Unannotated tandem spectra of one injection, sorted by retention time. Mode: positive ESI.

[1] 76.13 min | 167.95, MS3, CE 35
80.9198:72 93.9247:45 96.2105:33 107.9497:258 109.9571:696 111.7289:32 122.0239:125 123.7408:27 126.0073:999 126.8829:198 138.0098:69 149.8809:363 159.5158:47

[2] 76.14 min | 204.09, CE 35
95.9722:162 97.0336:26 113.9261:424 125.9169:404 126.9797:86 138.0051:314 143.9593:999 145.0588:72 149.9577:95 155.9376:222 161.8893:42 167.9589:972 186.0400:430

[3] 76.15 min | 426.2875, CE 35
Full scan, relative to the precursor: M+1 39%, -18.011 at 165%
147.0942:140 150.9811:102 169.1843:140 187.0296:312 234.2467:234 308.3257:108 336.1870:112 339.3798:230 340.3326:118 345.2772:131 351.1319:148 357.2863:549 362.8250:120 366.3426:175 367.1400:191 379.7332:290 381.2376:376 382.0692:130 390.0612:515 391.1666:203 392.2140:116 395.1530:283 398.4751:103 407.7177:734 408.4110:999 409.2933:478 410.8883:252 417.2043:236

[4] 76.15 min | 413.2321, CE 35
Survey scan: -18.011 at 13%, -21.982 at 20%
184.1432:41 188.9507:77 213.1156:49 215.1346:50 226.8962:39 228.9746:90 251.2131:113 261.8836:38 265.2460:104 269.1352:53 271.2093:225 277.1997:68 279.2950:92 283.2356:51 285.0573:81 291.3598:85 297.3104:173 301.2386:59 311.2090:223 313.3010:44 319.2709:274 322.3237:66 323.8351:94 325.2518:194 339.6660:59 377.2116:138 395.2147:999 395.9372:56

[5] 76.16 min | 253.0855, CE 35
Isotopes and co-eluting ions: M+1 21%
103.9156:119 124.1584:205 129.0679:57 150.0644:52 151.0787:999 152.0731:339 168.1788:169 169.1759:216 169.8110:159 175.0440:45 178.0720:50 180.1972:89 194.1322:446 200.0750:61 206.2119:73 207.0300:46 208.0501:113 209.2050:181 210.8126:118 218.1269:274 220.2421:50 226.1273:248 233.1744:152 236.2269:730 237.0718:77 238.1756:67 239.2714:258 245.1233:81

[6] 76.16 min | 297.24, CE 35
109.1258:24 172.9397:34 196.9190:21 203.2202:28 212.9680:33 237.0569:32 239.1754:133 243.0412:120 261.1110:127 279.2053:999

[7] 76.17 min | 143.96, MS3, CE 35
125.9092:999

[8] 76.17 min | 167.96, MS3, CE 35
70.9710:381 79.9322:294 99.0399:158 107.9655:135 109.9338:999 122.1153:361 125.9126:569 127.2039:154 138.0748:484 149.9903:851

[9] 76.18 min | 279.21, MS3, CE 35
94.9075:78 96.9597:56 106.8764:61 148.9389:76 151.1519:96 173.1889:182 177.1042:172 179.0878:209 201.1422:112 203.3864:363 215.3892:369 219.3282:39 221.1847:508 223.3503:171 235.0886:52 237.4244:41 243.3026:294 249.2819:113 251.0709:199 261.2295:999 270.1160:141

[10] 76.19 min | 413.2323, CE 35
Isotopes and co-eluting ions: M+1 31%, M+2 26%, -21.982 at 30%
185.1271:42 188.9849:97 215.2175:36 216.9764:39 226.1085:74 228.0947:81 241.2836:37 243.1482:95 257.1878:301 269.1449:58 270.1826:66 270.9977:139 282.0363:39 285.2884:129 297.3569:124 301.2251:151 311.3716:86 313.1121:74 319.2111:149 325.3474:34 327.2604:144 341.1931:72 357.2345:65 367.2203:71 378.2855:37 383.7744:99 395.4032:999 396.1847:45

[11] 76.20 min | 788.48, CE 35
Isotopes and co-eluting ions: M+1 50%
225.1550:40 265.1982:106 267.2374:30 269.2838:39 323.2846:117 343.1337:24 412.8874:25 445.1162:108 459.4523:41 489.1776:24 545.8047:60 665.4501:29 667.1263:102 679.6237:35 727.4225:73 750.3264:105 753.0839:42 771.3109:999

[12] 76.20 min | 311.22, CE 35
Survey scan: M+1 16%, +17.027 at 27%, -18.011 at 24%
153.1450:40 209.0775:26 211.0127:34 253.0933:59 275.1765:135 293.1711:999

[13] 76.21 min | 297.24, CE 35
158.9644:20 197.0410:39 210.8634:21 219.1779:20 225.0387:47 237.0411:38 239.1008:103 243.1291:106 251.1653:41 261.1266:134 279.2233:999 288.1083:29

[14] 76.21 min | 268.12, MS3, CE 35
212.1205:999 252.0535:72

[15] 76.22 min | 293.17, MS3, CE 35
155.1103:159 160.8411:155 190.9330:118 205.1024:133 209.1753:192 217.1277:196 235.3113:216 238.9502:130 248.9286:103 250.9905:266 275.3199:999

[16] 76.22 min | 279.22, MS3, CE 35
94.8081:60 112.8319:46 121.0288:48 123.0359:139 135.1572:72 147.0272:159 149.0786:47 154.8897:79 161.0280:124 163.1110:81 165.3061:67 169.1784:198 173.1632:76 177.3786:36 181.0922:54 183.0148:109 195.4566:69 197.2325:116 201.2089:38 203.0210:236 215.1382:38 221.1515:397 233.1468:158 237.1682:179 243.2070:449 261.1332:999 270.2963:101 276.6262:41

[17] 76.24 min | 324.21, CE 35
212.0903:32 268.1587:999

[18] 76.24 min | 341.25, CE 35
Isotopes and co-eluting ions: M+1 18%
135.0912:24 147.0834:21 160.9831:21 245.2162:26 247.2165:66 299.1132:26 305.2642:34 323.2607:999

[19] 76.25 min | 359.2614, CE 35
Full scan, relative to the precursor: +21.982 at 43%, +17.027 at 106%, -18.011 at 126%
233.2367:53 251.1918:79 265.2151:224 266.7700:27 269.3302:30 284.0766:51 295.9595:32 307.1600:25 310.2353:50 315.3708:24 341.2176:999 351.1238:83

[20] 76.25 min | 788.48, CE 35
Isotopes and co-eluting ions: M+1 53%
263.0847:31 265.1048:137 269.2670:121 294.9866:70 313.0972:172 397.3857:46 446.3362:70 507.3649:124 567.0897:28 573.3638:173 721.5577:79 751.9548:24 760.5446:71 771.2846:999

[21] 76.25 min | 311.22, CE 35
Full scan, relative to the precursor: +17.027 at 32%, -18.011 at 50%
157.1512:23 185.1786:29 195.1579:53 209.1377:21 213.0328:28 227.0688:23 235.1006:22 253.0483:50 255.1927:23 275.1168:117 293.2214:999

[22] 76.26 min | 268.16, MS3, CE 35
212.1198:999 252.1715:47

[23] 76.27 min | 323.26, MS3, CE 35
102.8172:65 119.0577:277 120.9592:123 135.1829:155 153.0417:77 155.1905:136 169.0776:62 181.2134:251 182.8437:72 193.0564:67 195.1997:208 197.0013:122 209.4865:83 211.2333:122 213.4263:121 227.0175:58 239.1817:118 244.9342:205 247.2030:293 263.0646:71 267.3350:167 269.5092:52 277.3333:114 279.1826:205 281.2844:176 287.1652:143 301.4193:51 305.1525:999

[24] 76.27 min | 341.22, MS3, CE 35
109.4000:24 110.9721:31 120.9832:55 171.3838:37 172.7942:82 187.1405:22 192.8821:43 195.1965:50 200.8630:29 214.2249:47 232.8883:46 233.5046:41 247.3025:92 251.3101:323 257.3586:42 260.9086:37 267.4539:59 281.3447:30 285.3629:107 287.5799:37 291.1930:79 299.0360:33 323.3068:999

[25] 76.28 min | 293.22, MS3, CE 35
119.2703:30 127.1304:31 136.9899:25 141.2145:24 145.0477:89 162.5904:86 173.1180:65 175.0120:95 197.0091:35 207.3291:77 209.6836:71 221.0924:28 233.0537:27 235.1909:275 236.8700:97 247.0435:133 249.0799:60 275.1627:999

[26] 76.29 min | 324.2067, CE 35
212.1199:30 268.2101:999

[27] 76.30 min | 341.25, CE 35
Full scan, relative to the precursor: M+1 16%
159.1533:26 161.1870:29 189.1415:45 208.8726:28 213.2272:39 244.9892:26 249.0178:56 305.3113:46 323.3311:999

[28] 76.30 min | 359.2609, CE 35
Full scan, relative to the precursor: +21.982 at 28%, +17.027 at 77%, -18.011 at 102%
135.0422:27 198.8054:26 251.1830:204 263.2126:25 265.1886:84 287.2512:21 313.1845:28 323.3104:99 332.2207:25 340.2411:54 341.2784:999 342.3133:61

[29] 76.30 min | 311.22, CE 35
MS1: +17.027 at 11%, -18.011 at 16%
141.1329:30 176.9845:23 197.2352:20 211.0570:25 239.2888:32 247.1923:25 253.0831:62 257.0016:39 266.9807:33 275.1690:176 283.1299:25 293.2047:999

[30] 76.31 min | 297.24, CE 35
156.9203:36 198.9618:37 207.2584:21 219.0640:25 221.2614:27 225.0432:29 237.2330:39 239.2789:23 243.0316:143 250.9305:44 255.0870:29 260.8774:138 269.2584:36 279.1572:999

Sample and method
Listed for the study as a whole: food metagenome, blank sample
MS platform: LTQ-FT (Thermo Fisher Scientific)
This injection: organism: food metagenome; food: Lactic acid bacteria beverages
Title: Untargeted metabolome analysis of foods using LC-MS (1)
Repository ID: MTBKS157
